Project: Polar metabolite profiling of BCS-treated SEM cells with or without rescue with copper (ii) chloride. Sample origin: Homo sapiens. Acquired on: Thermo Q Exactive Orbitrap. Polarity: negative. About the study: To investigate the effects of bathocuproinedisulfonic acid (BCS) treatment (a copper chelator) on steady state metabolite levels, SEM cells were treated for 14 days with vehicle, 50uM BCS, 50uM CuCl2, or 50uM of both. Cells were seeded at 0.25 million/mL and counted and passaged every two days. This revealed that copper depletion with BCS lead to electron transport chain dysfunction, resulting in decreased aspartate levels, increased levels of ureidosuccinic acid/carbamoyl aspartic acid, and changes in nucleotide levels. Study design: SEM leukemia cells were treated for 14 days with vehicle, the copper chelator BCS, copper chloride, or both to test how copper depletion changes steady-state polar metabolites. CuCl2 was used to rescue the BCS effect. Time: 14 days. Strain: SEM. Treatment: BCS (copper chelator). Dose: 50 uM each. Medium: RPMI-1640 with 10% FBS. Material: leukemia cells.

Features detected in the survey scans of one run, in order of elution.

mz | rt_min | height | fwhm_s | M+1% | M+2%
248.984 | 9.99 | 3.7e5 | 7 | - | -
221.030 | 9.99 | 3.4e5 | 10 | - | -
412.064 | 9.99 | 2.1e5 | 12 | - | -
259.009 | 9.99 | 2.1e5 | 9 | - | -
232.925 | 9.99 | 1.8e5 | 6 | - | -
269.030 | 9.99 | 1.5e5 | 10 | - | -
337.041 | 9.99 | 1.5e5 | 12 | - | -
334.126 | 9.99 | 1.4e5 | 10 | - | -
423.059 | 9.99 | 1.2e5 | 17 | - | -
74.991 | 9.99 | 1.2e5 | 27 | - | -
869.070 | 9.99 | 1.2e5 | 6 | - | -
476.084 | 9.99 | 1.1e5 | 13 | - | -
138.002 | 9.99 | 1.0e5 | 16 | - | -
125.024 | 10.02 | 3.8e5 | 13 | - | -
365.038 | 10.02 | 2.0e5 | 9 | - | -
319.031 | 10.02 | 1.2e5 | 6 | - | -
546.099 | 10.02 | 1.1e5 | 18 | - | -
446.033 | 10.02 | 1.1e5 | 11 | - | -
390.037 | 10.04 | 6.5e5 | 15 | - | -
411.048 | 10.04 | 2.1e5 | 15 | - | -
217.016 | 10.04 | 2.0e5 | 21 | - | -
319.040 | 10.04 | 1.3e5 | 7 | - | -
88.040 | 10.04 | 1.0e5 | 10 | - | -
426.057 | 10.06 | 9.5e5 | 16 | - | -
323.014 | 10.06 | 1.3e5 | 7 | - | -
85.029 | 10.07 | 1.1e6 | 24 | - | -
83.014 | 10.07 | 4.2e5 | 24 | - | -
382.068 | 10.07 | 1.8e5 | 15 | - | -
586.993 | 10.07 | 1.7e5 | 27 | - | -
443.013 | 10.07 | 1.6e5 | 15 | 18 | -
441.070 | 10.07 | 1.5e5 | 13 | - | -
487.099 | 10.07 | 1.3e5 | 9 | - | -
225.040 | 10.07 | 1.3e5 | 14 | - | -
173.082 | 10.07 | 1.0e5 | 7 | - | -
149.010 | 10.07 | 9.9e4 | 45 | - | -
385.016 | 10.09 | 1.2e5 | 12 | - | -
261.073 | 10.09 | 1.1e5 | 15 | - | -
408.047 | 10.09 | 1.6e6 | 16 | - | -
383.064 | 10.09 | 6.2e5 | 17 | - | -
130.999 | 10.09 | 2.4e5 | 19 | - | -
